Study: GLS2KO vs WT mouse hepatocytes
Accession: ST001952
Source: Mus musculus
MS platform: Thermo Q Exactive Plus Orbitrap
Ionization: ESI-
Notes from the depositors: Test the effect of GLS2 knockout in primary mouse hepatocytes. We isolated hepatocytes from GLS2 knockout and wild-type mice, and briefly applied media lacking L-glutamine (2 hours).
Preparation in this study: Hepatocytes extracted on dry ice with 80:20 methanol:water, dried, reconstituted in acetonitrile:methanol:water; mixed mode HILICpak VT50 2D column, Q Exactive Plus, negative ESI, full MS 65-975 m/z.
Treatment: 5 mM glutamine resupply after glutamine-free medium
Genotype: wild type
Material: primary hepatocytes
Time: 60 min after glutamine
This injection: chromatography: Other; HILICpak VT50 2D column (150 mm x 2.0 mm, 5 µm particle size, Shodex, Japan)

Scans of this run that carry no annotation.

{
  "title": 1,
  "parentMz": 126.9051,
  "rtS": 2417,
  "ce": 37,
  "mz": [126.9052],
  "intensity": [999]
}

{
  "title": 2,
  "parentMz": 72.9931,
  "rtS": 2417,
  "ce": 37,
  "mz": [72.9932],
  "intensity": [999]
}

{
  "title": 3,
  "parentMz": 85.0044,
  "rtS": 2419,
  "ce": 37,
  "mz": [52.4826,52.8719,71.0136,71.0172,76.6959,85.0043],
  "intensity": [158,136,999,258,145,170]
}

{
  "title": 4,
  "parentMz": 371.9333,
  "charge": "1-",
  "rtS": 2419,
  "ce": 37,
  "mz": [59.5458,61.8369,63.4003,72.4927,95.7381,126.9054,181.7518,268.9181],
  "intensity": [203,184,170,202,176,999,203,188]
}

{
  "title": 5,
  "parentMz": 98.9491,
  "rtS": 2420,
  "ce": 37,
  "mz": [56.4774,61.8577,72.9784,98.9491],
  "intensity": [25,29,37,999]
}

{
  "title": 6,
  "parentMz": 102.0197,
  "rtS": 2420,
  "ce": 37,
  "mz": [101.6130,102.0559],
  "intensity": [438,999]
}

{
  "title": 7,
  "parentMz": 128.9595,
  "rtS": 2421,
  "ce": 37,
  "mz": [57.9720,59.9836,62.1424,82.3911,99.3133],
  "intensity": [999,859,798,860,926]
}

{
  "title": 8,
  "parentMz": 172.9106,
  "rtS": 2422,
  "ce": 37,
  "mz": [75.0088,154.9478],
  "intensity": [999,359]
}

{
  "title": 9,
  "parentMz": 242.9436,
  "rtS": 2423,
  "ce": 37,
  "mz": [102.0563,109.0118,118.9664,125.0709,146.9611,173.8586,174.9563,176.1525],
  "intensity": [53,58,204,47,445,50,999,48]
}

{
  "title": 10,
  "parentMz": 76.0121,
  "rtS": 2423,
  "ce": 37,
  "mz": [72.4096,76.0122],
  "intensity": [156,999]
}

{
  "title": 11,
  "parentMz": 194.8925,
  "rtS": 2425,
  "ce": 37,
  "mz": [126.9051,194.8922],
  "intensity": [999,51]
}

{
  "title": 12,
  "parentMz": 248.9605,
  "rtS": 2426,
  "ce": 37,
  "mz": [51.2636,54.8191,67.6707,71.6757,71.6789,83.3344,94.3039,101.9675,108.4414,112.9858],
  "intensity": [93,85,85,183,137,102,98,85,88,999]
}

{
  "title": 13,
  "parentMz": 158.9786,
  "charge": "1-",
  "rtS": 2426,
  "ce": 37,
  "mz": [51.7813,67.4657,102.9889,125.2533,130.9838,131.2885,136.6655,140.4516],
  "intensity": [235,247,825,222,999,226,243,230]
}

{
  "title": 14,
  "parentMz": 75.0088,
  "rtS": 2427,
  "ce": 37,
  "mz": [72.9931,75.0087],
  "intensity": [62,999]
}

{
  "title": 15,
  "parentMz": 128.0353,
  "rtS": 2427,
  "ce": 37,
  "mz": [55.3640,67.5551,68.4529,73.2115,128.0352],
  "intensity": [256,230,220,204,999]
}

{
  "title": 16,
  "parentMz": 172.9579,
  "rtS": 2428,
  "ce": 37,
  "mz": [75.0087,151.0085,154.9476,172.9583],
  "intensity": [999,20,437,25]
}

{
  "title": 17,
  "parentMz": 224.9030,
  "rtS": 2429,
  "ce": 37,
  "mz": [126.9051,224.9033],
  "intensity": [999,35]
}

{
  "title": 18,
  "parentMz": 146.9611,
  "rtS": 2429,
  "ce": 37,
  "mz": [56.9875,62.4908,63.2889,84.2477,139.1830],
  "intensity": [999,838,958,989,985]
}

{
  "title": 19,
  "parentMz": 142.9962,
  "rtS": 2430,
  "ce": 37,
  "mz": [70.9796,70.9838,75.0088,85.0202],
  "intensity": [134,231,999,52]
}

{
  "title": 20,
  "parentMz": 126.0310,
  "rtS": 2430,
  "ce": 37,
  "mz": [54.6777,55.4843,59.5315,65.8183,68.7406,90.2474,104.8611],
  "intensity": [836,959,919,924,999,912,939]
}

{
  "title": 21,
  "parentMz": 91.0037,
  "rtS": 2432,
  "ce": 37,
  "mz": [51.2375,59.7035,64.9676,71.2805,71.2839,79.6064,80.6505,82.6866],
  "intensity": [210,298,227,999,210,217,217,225]
}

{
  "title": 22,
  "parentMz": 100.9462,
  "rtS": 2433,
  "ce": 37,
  "mz": [52.5971,71.3352,82.0226,84.9522,91.1649,92.6315,100.9463],
  "intensity": [75,71,77,81,87,72,999]
}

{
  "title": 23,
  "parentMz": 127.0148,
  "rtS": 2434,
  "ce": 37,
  "mz": [126.9051],
  "intensity": [999]
}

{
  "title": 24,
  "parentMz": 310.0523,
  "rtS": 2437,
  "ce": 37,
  "mz": [55.5541,61.1152,72.9485,91.5351,102.0559,108.2755,130.5544,155.6497,181.9170,284.6828],
  "intensity": [616,782,788,729,999,697,746,817,670,686]
}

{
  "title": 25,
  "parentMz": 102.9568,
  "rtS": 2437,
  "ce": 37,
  "mz": [56.8960,66.3077,66.6888,75.0133,81.6282,86.3242],
  "intensity": [988,815,950,887,999,839]
}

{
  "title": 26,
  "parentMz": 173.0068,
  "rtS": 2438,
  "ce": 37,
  "mz": [75.0088,154.9476],
  "intensity": [999,394]
}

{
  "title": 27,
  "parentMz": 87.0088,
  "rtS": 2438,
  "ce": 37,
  "mz": [52.2994,54.4317,67.9216,72.1700,75.4657,79.0078,82.8618,87.0088],
  "intensity": [821,808,887,787,831,903,893,999]
}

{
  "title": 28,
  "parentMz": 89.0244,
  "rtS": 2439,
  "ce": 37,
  "mz": [55.7716,63.6828,71.2420,83.9806,89.0247],
  "intensity": [89,76,504,80,999]
}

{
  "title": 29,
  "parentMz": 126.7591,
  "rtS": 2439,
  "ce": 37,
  "mz": [126.9051],
  "intensity": [999]
}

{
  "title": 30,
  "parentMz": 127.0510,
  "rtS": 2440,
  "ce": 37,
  "mz": [126.9051],
  "intensity": [999]
}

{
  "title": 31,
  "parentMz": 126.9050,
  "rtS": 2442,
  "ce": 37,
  "mz": [126.9051],
  "intensity": [999]
}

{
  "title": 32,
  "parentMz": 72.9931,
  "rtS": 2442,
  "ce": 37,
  "mz": [51.6913,67.0342,72.9932],
  "intensity": [775,797,999]
}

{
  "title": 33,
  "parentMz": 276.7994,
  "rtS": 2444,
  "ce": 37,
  "mz": [126.9051,276.7996],
  "intensity": [999,866]
}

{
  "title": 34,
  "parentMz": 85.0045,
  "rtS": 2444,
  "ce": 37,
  "mz": [53.8545,63.9787,74.6959,85.0047],
  "intensity": [582,498,448,999]
}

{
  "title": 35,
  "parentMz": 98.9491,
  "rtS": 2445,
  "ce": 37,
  "mz": [82.9541,98.9491],
  "intensity": [44,999]
}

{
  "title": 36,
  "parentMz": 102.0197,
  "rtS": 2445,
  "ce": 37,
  "mz": [54.0470,54.6827,58.2370,61.6325,69.2179,72.4979],
  "intensity": [774,787,842,999,740,772]
}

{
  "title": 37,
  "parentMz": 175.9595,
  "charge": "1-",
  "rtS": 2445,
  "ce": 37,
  "mz": [65.1674,65.2592,72.2817,99.5120,108.7237,147.9648],
  "intensity": [519,484,483,543,555,999]
}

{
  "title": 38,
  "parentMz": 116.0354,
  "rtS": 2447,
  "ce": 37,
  "mz": [50.5130,52.4681,53.7064,70.7433,72.6186,77.8067,91.1940,106.9374],
  "intensity": [686,743,715,773,999,705,964,693]
}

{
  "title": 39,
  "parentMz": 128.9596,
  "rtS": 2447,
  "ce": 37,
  "mz": [56.0567,57.5441,58.6563,64.3645,67.5973,69.4231,115.8180],
  "intensity": [874,935,867,849,908,867,999]
}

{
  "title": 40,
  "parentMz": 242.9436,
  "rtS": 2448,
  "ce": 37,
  "mz": [61.9035,118.9664,146.9614,174.9563],
  "intensity": [72,272,693,999]
}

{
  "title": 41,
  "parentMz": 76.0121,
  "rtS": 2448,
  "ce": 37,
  "mz": [68.7467,69.8643,72.5482,72.5517,76.0122],
  "intensity": [422,406,972,471,999]
}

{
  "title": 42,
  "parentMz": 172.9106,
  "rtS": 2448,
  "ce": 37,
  "mz": [75.0088,154.9474],
  "intensity": [999,340]
}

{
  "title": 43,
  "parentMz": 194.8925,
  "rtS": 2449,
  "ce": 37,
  "mz": [126.9051,194.8934],
  "intensity": [999,20]
}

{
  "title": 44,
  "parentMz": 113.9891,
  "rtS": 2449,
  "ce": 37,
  "mz": [84.1634,93.2815,101.0255],
  "intensity": [766,741,999]
}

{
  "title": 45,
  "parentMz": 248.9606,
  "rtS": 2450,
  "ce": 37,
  "mz": [71.6775,84.5845,112.9859,174.1122,205.6149,221.1415],
  "intensity": [390,80,999,90,99,94]
}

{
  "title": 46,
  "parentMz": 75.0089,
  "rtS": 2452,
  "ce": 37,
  "mz": [72.9932,75.0088],
  "intensity": [69,999]
}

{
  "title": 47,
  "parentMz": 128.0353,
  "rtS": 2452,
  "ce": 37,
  "mz": [65.7329,66.4401,82.8613,128.0356],
  "intensity": [122,123,140,999]
}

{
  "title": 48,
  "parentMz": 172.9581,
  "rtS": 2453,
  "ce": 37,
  "mz": [75.0088,154.9475,172.9578],
  "intensity": [999,243,23]
}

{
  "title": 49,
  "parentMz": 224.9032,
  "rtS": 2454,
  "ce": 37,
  "mz": [71.8876,126.9051,224.9035],
  "intensity": [31,999,34]
}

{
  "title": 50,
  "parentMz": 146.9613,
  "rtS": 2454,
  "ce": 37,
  "mz": [55.1079,72.6543,98.5396],
  "intensity": [694,999,737]
}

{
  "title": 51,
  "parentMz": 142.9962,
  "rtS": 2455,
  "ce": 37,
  "mz": [64.0692,70.9789,70.9829,75.0088,104.0752],
  "intensity": [54,204,164,999,49]
}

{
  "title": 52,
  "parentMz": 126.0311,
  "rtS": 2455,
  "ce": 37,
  "mz": [50.4171,51.4494,91.9311,99.8167,105.0157,112.7970,114.8117],
  "intensity": [913,936,999,996,923,932,889]
}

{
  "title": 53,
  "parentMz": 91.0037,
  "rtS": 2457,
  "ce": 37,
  "mz": [56.3889,63.4995,79.6383],
  "intensity": [865,917,999]
}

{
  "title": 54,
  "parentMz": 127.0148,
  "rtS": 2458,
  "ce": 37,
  "mz": [126.9051],
  "intensity": [999]
}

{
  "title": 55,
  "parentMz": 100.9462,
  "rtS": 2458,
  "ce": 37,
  "mz": [54.3046,60.3790,72.8680,80.9110,100.9462],
  "intensity": [67,67,80,64,999]
}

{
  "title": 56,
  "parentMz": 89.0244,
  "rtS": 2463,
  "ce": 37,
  "mz": [57.1712,71.9682,72.5460,77.0052,89.0246],
  "intensity": [60,62,110,57,999]
}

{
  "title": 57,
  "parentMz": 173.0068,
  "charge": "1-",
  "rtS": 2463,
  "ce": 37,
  "mz": [75.0088,154.9476],
  "intensity": [999,405]
}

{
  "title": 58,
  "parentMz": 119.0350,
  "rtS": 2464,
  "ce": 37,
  "mz": [53.6513,71.2398,75.0083,97.3897,119.0348],
  "intensity": [155,999,225,259,265]
}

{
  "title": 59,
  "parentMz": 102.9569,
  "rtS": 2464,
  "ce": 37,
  "mz": [62.1954],
  "intensity": [999]
}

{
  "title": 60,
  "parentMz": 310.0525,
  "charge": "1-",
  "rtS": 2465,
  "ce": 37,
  "mz": [102.0557,148.8403,170.0439,180.9861,183.1532],
  "intensity": [714,591,999,620,617]
}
